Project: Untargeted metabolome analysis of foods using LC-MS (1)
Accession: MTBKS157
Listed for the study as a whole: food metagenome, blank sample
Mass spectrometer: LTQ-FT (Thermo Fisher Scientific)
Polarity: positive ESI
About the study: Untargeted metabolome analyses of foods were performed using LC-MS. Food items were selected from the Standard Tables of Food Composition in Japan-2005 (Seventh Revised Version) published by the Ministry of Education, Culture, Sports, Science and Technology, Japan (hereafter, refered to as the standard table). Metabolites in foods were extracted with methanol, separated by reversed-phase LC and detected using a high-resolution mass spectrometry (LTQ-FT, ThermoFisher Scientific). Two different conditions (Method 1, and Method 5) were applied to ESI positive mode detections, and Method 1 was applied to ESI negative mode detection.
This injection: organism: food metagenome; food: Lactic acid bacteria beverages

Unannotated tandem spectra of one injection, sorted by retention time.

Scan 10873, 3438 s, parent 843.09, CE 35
-----
476.320,5917;
578.295,8749;
681.571,3283;
743.987,2129;
810.428,9999;
824.609,3901
-----

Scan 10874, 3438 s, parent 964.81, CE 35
-----
578.951,1678;
649.447,4860;
729.616,1561;
823.654,4951;
838.573,1988;
854.102,4106;
875.650,9999;
887.974,1716;
902.457,4770;
915.694,4023
-----

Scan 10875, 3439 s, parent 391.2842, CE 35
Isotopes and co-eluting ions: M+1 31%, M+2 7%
-----
133.137,2690;
149.036,9999;
149.905,4157;
168.173,1335;
209.111,1634;
241.051,990;
245.104,1334;
278.973,5849;
280.018,8280;
294.111,1495;
298.340,1854;
300.273,1089;
325.172,2007;
328.976,1412;
343.166,1788;
357.252,3088;
374.264,6742;
375.252,1395
-----

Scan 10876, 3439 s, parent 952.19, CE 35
-----
413.161,1865;
496.028,2232;
563.731,5000;
600.283,2461;
632.868,2232;
682.389,1573;
702.812,1944;
731.237,9999;
742.543,5600;
761.199,1958;
843.573,2732;
849.043,9047;
868.460,5073;
876.922,2156;
898.512,9770;
909.491,3403;
913.144,8847;
934.013,2159
-----

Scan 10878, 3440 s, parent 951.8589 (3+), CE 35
-----
1875.372,917;
1896.187,1584;
1899.593,3967;
1924.782,1791;
1925.508,2199;
1927.928,1059;
1940.597,5522;
1951.644,4497;
1962.516,3254;
1971.702,1135;
1979.137,1043;
1983.902,3618;
1986.406,1595;
1990.330,1277;
1991.369,9999;
1994.880,990;
1995.767,1661;
1996.435,1023
-----

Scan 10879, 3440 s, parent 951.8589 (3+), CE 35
-----
912.979,774;
1312.123,646;
1876.120,1083;
1895.389,1966;
1899.172,935;
1937.282,1127;
1938.117,1017;
1961.066,9999;
1968.451,995;
1972.839,3393;
1974.654,601;
1978.184,1232;
1979.432,709;
1981.129,1560;
1983.045,606;
1988.350,1128;
1989.384,1272;
1991.209,3632
-----

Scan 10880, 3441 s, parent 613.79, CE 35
-----
239.905,2081;
295.281,1820;
399.868,2322;
433.263,9999;
439.430,2406;
469.110,3010;
483.130,4646;
500.177,3913;
509.872,2575;
516.923,3774;
554.884,5532;
564.563,2700;
566.962,5341;
575.914,3962;
576.705,3650;
577.354,4917;
581.545,2068;
595.174,3574
-----

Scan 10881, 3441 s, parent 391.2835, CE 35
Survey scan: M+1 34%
-----
116.884,2539;
148.953,9999;
162.996,2486;
166.982,3982;
193.220,1835;
213.008,5024;
240.750,3042;
250.179,2685;
267.250,2717;
271.299,2344;
297.068,2920;
325.213,5580;
329.071,4104;
343.214,6625;
357.233,3242;
374.025,6616;
374.814,9423;
375.752,6313
-----

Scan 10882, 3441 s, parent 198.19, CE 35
-----
72.010,1160;
78.915,901;
82.985,5776;
86.044,701;
95.007,4082;
96.855,5717;
99.963,2705;
114.000,3798;
121.039,9999;
125.022,2462;
128.094,3034;
151.873,1076;
156.166,2433;
156.973,2098;
163.064,3784;
170.156,1750;
180.003,7929;
181.104,2461
-----

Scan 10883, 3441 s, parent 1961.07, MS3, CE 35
-----
1806.848,1673;
1853.910,781;
1859.083,3820;
1866.729,1562;
1894.292,1003;
1901.207,6943;
1908.538,918;
1920.116,1745;
1924.294,755;
1930.728,3144;
1931.934,1138;
1937.472,1272;
1940.101,1258;
1941.121,1391;
1945.114,868;
1947.722,1593;
1949.506,9999;
1958.353,873
-----

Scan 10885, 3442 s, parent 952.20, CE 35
-----
441.521,1615;
668.751,2531;
731.737,1733;
763.187,3911;
795.211,1378;
851.799,1819;
859.664,4785;
877.553,574;
895.274,1728;
896.229,2607;
897.940,689;
901.785,6718;
912.811,9999
-----

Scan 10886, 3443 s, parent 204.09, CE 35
-----
95.867,1302;
113.989,4851;
125.999,3757;
126.951,410;
138.041,2812;
143.938,8036;
144.870,871;
149.977,1171;
155.955,2196;
162.081,506;
168.013,9999;
174.087,385;
186.118,4985;
187.088,546
-----

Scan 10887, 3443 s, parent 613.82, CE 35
-----
416.564,2458;
487.200,1542;
548.919,9999;
567.225,2837
-----

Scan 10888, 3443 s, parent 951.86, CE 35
-----
576.267,2832;
647.598,1293;
744.739,1870;
761.467,1633;
878.063,1975;
880.312,9999;
895.966,3161;
900.177,1293;
901.406,6523;
933.970,1387
-----

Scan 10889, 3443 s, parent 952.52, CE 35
-----
290.045,762;
548.117,835;
655.613,771;
738.506,933;
779.885,1165;
841.221,727;
850.065,1483;
852.528,1360;
860.056,1754;
861.549,1067;
880.238,927;
881.004,941;
896.975,701;
898.725,1555;
908.504,965;
913.041,9999;
913.916,1271;
927.467,1539
-----

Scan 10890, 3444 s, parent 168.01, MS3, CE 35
-----
72.868,744;
98.158,689;
105.080,407;
107.968,856;
109.980,6093;
121.785,1556;
126.008,9999;
137.470,435;
138.152,1377;
139.816,584;
150.121,6830
-----

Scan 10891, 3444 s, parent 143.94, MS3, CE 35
-----
126.014,9999
-----

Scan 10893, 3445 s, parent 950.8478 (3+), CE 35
-----
1892.259,1515;
1913.747,1478;
1919.756,1720;
1932.331,1285;
1936.984,1714;
1949.111,7787;
1952.175,8915;
1956.177,9999;
1957.251,3354;
1967.552,3391;
1970.243,1334;
1974.552,7304;
1979.165,5043;
1986.653,3134;
1989.474,7685;
1990.500,2013;
1994.641,3425;
1997.170,2099
-----

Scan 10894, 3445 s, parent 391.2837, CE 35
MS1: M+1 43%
-----
125.052,1814;
135.123,961;
139.011,1092;
148.978,9999;
149.950,2300;
166.926,6083;
167.949,1225;
198.967,1670;
279.743,8241;
295.289,1044;
299.054,1075;
304.215,1372;
325.229,1869;
343.205,2715;
350.077,1655;
357.078,2026;
374.184,3840;
375.113,5673
-----

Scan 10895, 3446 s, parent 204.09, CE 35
-----
96.029,1645;
113.951,7826;
125.978,4316;
126.997,522;
138.036,3759;
143.999,9999;
145.098,724;
150.036,978;
156.026,2258;
167.913,9403;
186.058,5644;
187.054,648
-----

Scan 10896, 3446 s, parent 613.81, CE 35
-----
221.182,4672;
263.120,2959;
343.184,2578;
477.189,3176;
494.902,8583;
511.402,2247;
523.801,4934;
525.332,5239;
553.129,8412;
564.581,1916;
572.188,2081;
577.121,8017;
577.913,2900;
592.488,9999;
594.368,4606;
595.090,5073;
596.555,3947;
599.802,1914
-----

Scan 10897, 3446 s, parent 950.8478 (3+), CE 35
-----
912.754,2617;
1873.759,3169;
1894.242,4995;
1931.195,2190;
1948.768,8300;
1951.586,2497;
1952.470,4711;
1964.461,3974;
1965.926,2157;
1969.269,9999;
1970.612,7641;
1972.300,2356;
1979.110,7460;
1988.342,2149;
1990.989,2778;
1992.171,3100;
1993.315,3418;
1997.510,2376
-----

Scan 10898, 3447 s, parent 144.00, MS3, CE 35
-----
83.835,426;
125.927,9999
-----

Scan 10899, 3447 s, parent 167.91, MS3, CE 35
-----
99.021,719;
110.033,5781;
122.016,2739;
126.014,9999;
127.006,1568;
138.067,3696;
139.968,1059;
150.019,6391
-----

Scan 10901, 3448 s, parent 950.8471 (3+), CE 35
-----
913.061,1515;
1207.232,1018;
1274.285,1096;
1332.719,1579;
1932.992,1216;
1935.804,1389;
1938.897,1870;
1966.140,6396;
1979.221,2422;
1980.277,9999;
1981.194,4170;
1981.932,1084;
1984.694,1073;
1988.335,2414;
1990.093,2459;
1991.178,1501;
1991.944,4272;
1996.708,5746
-----

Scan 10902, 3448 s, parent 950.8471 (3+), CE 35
-----
1827.540,2103;
1858.676,3559;
1877.935,1600;
1910.545,1828;
1936.019,2712;
1942.086,2571;
1948.451,9950;
1956.890,9999;
1969.701,3718;
1979.018,3635;
1981.848,1902;
1983.185,4438;
1988.942,3862;
1989.859,4216;
1990.473,4077;
1991.573,1647;
1994.610,1628;
1998.619,4643
-----

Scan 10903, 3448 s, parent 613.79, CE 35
-----
399.190,3418;
410.018,1974;
433.130,3632;
442.785,1623;
457.424,1291;
483.264,2055;
521.894,3711;
527.465,5097;
549.991,2007;
551.040,4834;
566.717,1907;
567.850,1288;
569.492,1109;
578.161,1864;
582.450,2876;
595.170,9999;
596.341,5786;
606.461,7861
-----

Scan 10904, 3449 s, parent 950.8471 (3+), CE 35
-----
913.017,2069;
1332.678,1631;
1900.553,2101;
1926.411,1507;
1931.409,1462;
1942.345,7558;
1950.839,9999;
1953.767,1988;
1957.230,2138;
1963.541,3730;
1968.723,2241;
1971.161,4497;
1972.417,2418;
1976.620,5952;
1980.865,1644;
1985.117,1743;
1988.425,3066;
1999.090,3381
-----

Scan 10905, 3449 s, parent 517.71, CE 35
-----
242.022,3797;
254.974,1707;
303.373,978;
359.112,1289;
401.427,4705;
450.089,2286;
457.438,6662;
499.464,9999
-----

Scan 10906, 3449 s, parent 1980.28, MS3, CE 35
-----
1775.958,2165;
1886.352,2893;
1914.909,9999;
1922.702,2433;
1928.045,3410;
1930.144,2505;
1935.730,3383;
1937.000,4101;
1941.697,5317;
1949.115,2612;
1950.208,5087;
1951.131,2737;
1952.433,6987;
1960.964,8979;
1964.341,4235;
1965.513,5029;
1973.783,3894;
1974.504,7538
-----

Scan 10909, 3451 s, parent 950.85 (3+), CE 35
-----
1860.242,3969;
1889.014,1632;
1914.776,1168;
1920.268,915;
1940.400,1555;
1952.031,807;
1955.316,1063;
1963.862,2322;
1966.038,929;
1978.762,2075;
1981.744,881;
1989.436,5151;
1990.733,1273;
1991.959,776;
1993.120,856;
1995.567,6347;
1996.731,3386;
1998.256,9999
-----

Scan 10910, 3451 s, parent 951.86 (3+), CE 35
-----
1908.568,2064;
1942.402,4721;
1945.000,992;
1954.171,1089;
1962.136,1026;
1966.614,7153;
1967.639,4130;
1968.911,5649;
1969.837,1083;
1972.386,6049;
1978.225,6406;
1980.542,9999;
1987.906,1199;
1988.761,1044;
1989.889,1546;
1991.292,1417;
1994.937,1147;
1997.388,9940
-----

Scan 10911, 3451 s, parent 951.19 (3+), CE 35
-----
1871.235,674;
1886.490,2225;
1918.868,2968;
1945.164,788;
1954.313,1188;
1956.528,706;
1965.172,955;
1967.578,1817;
1968.825,789;
1970.107,1676;
1970.752,1443;
1978.262,996;
1979.032,4067;
1986.666,699;
1988.289,723;
1989.965,9999;
1991.719,2107;
1994.661,1730
-----

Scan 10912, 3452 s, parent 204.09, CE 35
-----
85.036,301;
95.985,881;
113.985,4580;
125.961,4033;
126.972,452;
138.004,2761;
143.913,7973;
144.957,1017;
149.928,877;
156.029,2035;
162.156,334;
163.008,345;
167.992,9999;
186.007,4963;
187.072,478
-----

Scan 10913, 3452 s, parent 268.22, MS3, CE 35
-----
212.064,9999;
252.068,490
-----

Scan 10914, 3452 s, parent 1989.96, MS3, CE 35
-----
1852.785,1510;
1856.213,1172;
1882.863,2717;
1906.568,788;
1913.448,782;
1923.838,4653;
1931.898,760;
1944.126,9779;
1956.747,9999;
1957.558,918;
1961.435,1131;
1965.867,1078;
1967.505,1019;
1974.121,3174;
1980.947,774;
1982.154,720;
1982.931,2084;
1987.771,835
-----

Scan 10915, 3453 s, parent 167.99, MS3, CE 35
-----
79.834,484;
95.994,653;
107.950,2370;
109.700,3684;
112.090,315;
124.115,1245;
126.053,9999;
127.003,686;
137.820,3554;
140.192,518;
149.346,451;
150.069,5102
-----

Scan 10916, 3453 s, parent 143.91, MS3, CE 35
-----
126.023,9999
-----

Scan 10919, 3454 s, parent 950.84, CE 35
-----
348.865,1178;
429.295,5888;
742.405,2871;
761.303,7226;
867.263,5766;
896.782,9999;
901.910,4414;
908.429,5317;
914.219,3008;
932.319,7753
-----

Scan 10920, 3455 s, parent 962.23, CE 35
-----
617.316,3767;
669.346,1909;
687.745,9999;
711.381,5175;
731.083,3276;
739.584,1095;
788.380,3332;
849.860,1946;
866.491,4604;
887.554,1473;
894.100,1161;
899.785,5307;
902.137,1509;
904.079,3842;
922.383,5810;
926.308,4602;
943.772,2014;
949.801,1600
-----

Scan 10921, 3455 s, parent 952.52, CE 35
-----
345.290,2861;
461.290,1921;
672.665,1305;
725.575,2939;
742.561,1784;
784.338,1872;
838.664,1898;
841.488,1147;
843.405,2107;
848.424,3213;
852.083,2412;
884.190,1565;
896.170,5146;
898.705,8544;
912.765,9999;
913.478,1157;
939.030,1429;
941.134,1295
-----

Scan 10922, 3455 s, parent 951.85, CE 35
-----
625.712,1990;
649.087,1330;
761.581,1156;
766.351,2502;
798.725,2651;
822.405,1332;
851.041,1546;
874.530,2499;
898.173,9999;
901.421,2898;
909.602,1207;
912.133,1578;
915.836,1988;
916.884,2312;
921.862,1496;
926.220,1514;
934.668,1415;
942.458,1206
-----

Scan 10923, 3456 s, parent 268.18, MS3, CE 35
-----
212.137,9999;
252.177,796
-----

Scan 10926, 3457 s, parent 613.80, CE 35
-----
317.098,2666;
320.240,1487;
351.870,1166;
353.198,3889;
366.443,1084;
423.439,1529;
443.282,6342;
495.535,2583;
518.698,1163;
521.384,1650;
523.171,6108;
584.009,3098;
592.042,6069;
595.234,9999
-----

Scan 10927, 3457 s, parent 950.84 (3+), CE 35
-----
1887.331,715;
1895.906,937;
1933.629,1435;
1936.143,931;
1949.573,597;
1950.799,4379;
1952.038,4460;
1953.856,1277;
1960.927,9999;
1962.648,618;
1970.811,1420;
1972.134,1329;
1979.775,678;
1987.576,1559;
1988.454,6166;
1991.163,1431;
1992.393,2192;
1994.578,1169
-----

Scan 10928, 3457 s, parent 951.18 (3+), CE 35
-----
1855.241,3130;
1908.279,2049;
1914.756,4084;
1918.007,1908;
1925.575,2230;
1930.828,2719;
1939.200,2413;
1948.943,9999;
1956.387,1853;
1960.071,4355;
1972.359,2905;
1974.448,1894;
1979.034,2229;
1981.808,2514;
1985.068,2605;
1989.391,2944;
1997.659,6987;
1999.179,2251
-----

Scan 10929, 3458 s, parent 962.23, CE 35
-----
491.551,1122;
686.608,1410;
720.707,1754;
743.581,1581;
808.960,8090;
865.847,1240;
866.606,1760;
872.202,2250;
885.120,1969;
888.675,753;
894.980,1539;
899.844,1579;
915.757,788;
918.099,3874;
922.781,9999;
923.648,749;
947.666,2654;
952.860,3740
-----

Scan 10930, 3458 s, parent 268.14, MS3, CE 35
-----
212.081,9999;
252.244,606
-----

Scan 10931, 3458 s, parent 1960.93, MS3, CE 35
-----
1556.156,1121;
1788.194,1687;
1825.724,793;
1899.555,1060;
1916.273,3254;
1927.680,1771;
1931.574,790;
1934.245,978;
1938.039,948;
1940.481,810;
1945.659,1759;
1946.515,743;
1948.345,1230;
1949.750,7934;
1953.939,9999;
1956.209,1156;
1958.108,2080;
1959.052,1900
-----

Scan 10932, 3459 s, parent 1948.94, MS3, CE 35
-----
1275.179,1451;
1841.564,1660;
1875.547,2486;
1885.724,1714;
1899.873,1487;
1903.714,2392;
1906.578,1565;
1909.107,2348;
1910.132,1449;
1915.917,1402;
1917.133,1792;
1920.195,4087;
1924.451,5961;
1926.125,1380;
1927.821,1863;
1937.703,1517;
1944.157,9999;
1947.425,1329
-----

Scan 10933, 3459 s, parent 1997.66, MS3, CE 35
-----
1874.604,2085;
1914.328,1756;
1921.780,1181;
1946.191,2671;
1950.966,5639;
1953.852,944;
1966.050,9999;
1969.227,2898;
1969.951,5854;
1973.150,1006;
1974.369,949;
1977.248,1527;
1980.031,2668;
1981.217,1340;
1991.665,1448;
1992.416,1871;
1993.249,1974;
1995.474,1166
-----

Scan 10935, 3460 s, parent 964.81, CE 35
-----
434.376,856;
593.561,1958;
756.098,2837;
785.606,2724;
814.639,5820;
861.842,1949;
862.732,857;
900.954,6367;
901.684,5776;
919.053,2822;
945.823,4384;
949.811,9999
-----

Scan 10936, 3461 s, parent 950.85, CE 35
-----
715.565,359;
851.083,1634;
878.903,9999;
889.650,1212;
911.581,2632;
930.046,873;
932.712,895
-----

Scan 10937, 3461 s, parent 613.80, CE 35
-----
271.092,2203;
326.403,1651;
377.134,3542;
387.326,4184;
395.122,1562;
398.259,2499;
413.317,2135;
431.185,3144;
433.072,3066;
469.446,4301;
482.359,2964;
488.220,2379;
492.703,1682;
513.471,5156;
553.184,1682;
565.496,3066;
595.452,9999;
604.805,8896
-----

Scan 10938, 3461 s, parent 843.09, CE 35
-----
323.563,4333;
523.888,1377;
705.548,9999
-----

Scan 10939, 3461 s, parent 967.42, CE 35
-----
324.288,3828;
389.969,1814;
605.479,5532;
723.899,1994;
889.893,9999;
959.455,7685
-----

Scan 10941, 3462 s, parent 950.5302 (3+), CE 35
-----
1777.392,2837;
1896.842,4633;
1898.442,2832;
1925.697,6049;
1939.186,4279;
1952.702,3032;
1956.652,2434;
1959.187,2046;
1962.833,2235;
1973.767,3925;
1980.591,7738;
1983.531,8168;
1984.792,5375;
1989.157,2761;
1991.582,4431;
1996.350,3857;
1997.815,9999;
1999.700,6474
-----

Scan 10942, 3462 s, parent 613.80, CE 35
-----
443.404,9999;
513.408,3125;
528.127,4445;
576.571,8256;
578.111,4553;
584.402,2214;
595.128,3667
-----

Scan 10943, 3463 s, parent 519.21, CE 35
-----
281.140,2527;
314.931,9999;
316.128,3183;
337.262,5869;
394.862,1456;
421.009,5786;
425.378,8793;
446.850,6840;
487.100,2149;
498.982,4665
-----

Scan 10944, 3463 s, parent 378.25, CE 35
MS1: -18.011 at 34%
-----
167.029,1150;
179.032,2583;
180.834,1072;
201.174,1133;
216.947,729;
221.160,950;
262.771,789;
289.292,1026;
295.057,1268;
297.294,3698;
311.138,845;
329.099,3740;
341.659,1351;
342.941,1815;
348.207,838;
357.203,1377;
360.248,9999;
361.050,4724
-----
